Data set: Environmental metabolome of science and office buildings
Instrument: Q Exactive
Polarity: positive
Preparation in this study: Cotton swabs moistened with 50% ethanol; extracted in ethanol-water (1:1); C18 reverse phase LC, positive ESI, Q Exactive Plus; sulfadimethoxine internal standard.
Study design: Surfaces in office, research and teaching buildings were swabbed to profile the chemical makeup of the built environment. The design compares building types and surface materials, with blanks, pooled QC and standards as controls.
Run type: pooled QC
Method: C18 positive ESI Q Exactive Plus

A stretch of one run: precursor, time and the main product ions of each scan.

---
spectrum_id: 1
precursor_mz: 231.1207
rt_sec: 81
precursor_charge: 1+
MZ: [81.0699,83.0855,85.0648,93.0698,95.0491,95.0854,97.0648,99.0440,107.0856,111.0804,114.0914,135.0803,139.0751,153.0906,168.1013,170.1164,172.1328,175.0967,195.0999,195.1126,205.0649,231.1192]
abundance: [7,6,6,8,7,7,9,10,6,11,9,10,8,11,8,7,7,8,9,10,14,100]

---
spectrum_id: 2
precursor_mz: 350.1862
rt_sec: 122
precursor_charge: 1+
MZ: [87.0440,99.0439,127.0389,185.0802,291.1212,308.1472,332.1927,333.1436,350.1864]
abundance: [2,2,2,2,2,3,2,2,100]

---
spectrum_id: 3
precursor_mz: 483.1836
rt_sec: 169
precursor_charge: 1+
MZ: [114.0912,137.0596,138.0630,184.0728,275.0731,335.0946,351.1425,483.1835]
abundance: [1,2,1,1,1,1,1,100]

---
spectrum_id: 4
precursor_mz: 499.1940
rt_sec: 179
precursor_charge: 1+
MZ: [86.0965,87.0440,89.0596,99.0442,111.0442,114.0913,133.0859,137.0599,151.0387,153.0181,155.0341,181.0494,185.0419,185.0803,336.1326,337.1403,499.1913]
abundance: [1,1,2,1,1,1,1,1,1,2,1,1,1,1,1,1,100]

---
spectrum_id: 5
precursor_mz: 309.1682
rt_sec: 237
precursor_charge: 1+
MZ: [71.0492,73.0648,81.0699,85.0648,93.0698,95.0855,99.0440,101.0598,107.0855,109.0648,109.1012,121.1011,123.0804,125.0960,133.1012,135.0804,149.0960,163.1117,273.1850,291.1600,291.1956,309.1674]
abundance: [3,4,5,4,4,5,8,3,5,6,3,4,5,4,3,4,3,3,5,4,6,100]

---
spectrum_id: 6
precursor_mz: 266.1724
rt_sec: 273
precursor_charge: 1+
MZ: [71.0492,81.0699,93.0699,95.0491,95.0855,99.0441,107.0855,109.0647,109.1012,111.0805,119.0854,121.1012,123.0804,127.1116,173.0598,191.1067,205.0859,209.1169,231.1380,247.1692,249.1480,266.1724]
abundance: [4,7,7,5,7,7,7,5,4,4,6,7,5,6,5,5,6,9,6,5,10,100]

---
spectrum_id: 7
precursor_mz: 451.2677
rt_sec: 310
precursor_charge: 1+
MZ: [59.0494,81.0698,83.0491,89.0596,93.0697,95.0855,99.0440,107.0854,109.0647,109.1011,111.0803,121.0396,121.1011,123.0803,125.0960,133.0859,133.1009,137.0595,149.0961,227.1266,433.2636,451.2722]
abundance: [5,7,5,10,7,9,9,7,6,6,6,12,5,6,9,5,6,7,6,6,12,100]

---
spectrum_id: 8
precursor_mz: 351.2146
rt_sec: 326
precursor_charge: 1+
MZ: [69.0700,71.0856,81.0699,91.0543,93.0699,95.0855,99.0440,99.0805,105.0699,107.0856,109.0650,109.1012,119.0856,121.1012,125.0960,133.1013,151.1115,171.1379,291.1929,315.1953,333.2075,351.2141]
abundance: [3,4,6,3,5,8,4,4,3,5,3,4,4,4,4,4,3,5,4,4,8,100]

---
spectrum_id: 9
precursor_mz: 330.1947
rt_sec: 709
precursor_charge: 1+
MZ: [57.0701,71.0855,73.0284,83.0857,113.0596,121.0654,152.1293,165.1130,191.8687,199.1705,207.1237,208.1272,229.1042,265.8892,288.1521,288.9034,330.1964]
abundance: [1,1,1,1,2,1,1,1,1,1,1,1,1,2,1,2,100]

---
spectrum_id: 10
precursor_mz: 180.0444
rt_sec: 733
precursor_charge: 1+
MZ: [56.9651,70.9418,72.9371,97.9913,98.9610,111.9683,113.9636,116.0018,116.9718,129.9788,131.9742,134.0123,139.0179,139.9637,139.9878,148.9616,152.9950,154.9900,155.9745,156.9753,157.9737,171.9777]
abundance: [82,7,5,49,6,41,19,26,100,18,10,3,10,12,85,5,7,5,6,5,18,3]

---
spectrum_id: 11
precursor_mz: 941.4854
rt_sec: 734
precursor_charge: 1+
MZ: [81.0334,81.0699,95.0854,226.9397,268.9501,310.9607,314.9547,341.1555,341.3047,357.1519,358.1707,359.1664,360.1689,400.1925,415.1954,493.2041,495.1595,577.2230,627.5324,637.2410,699.4639,941.4862]
abundance: [2,3,2,5,3,3,3,2,17,5,8,100,9,7,3,3,17,3,5,2,8,2]
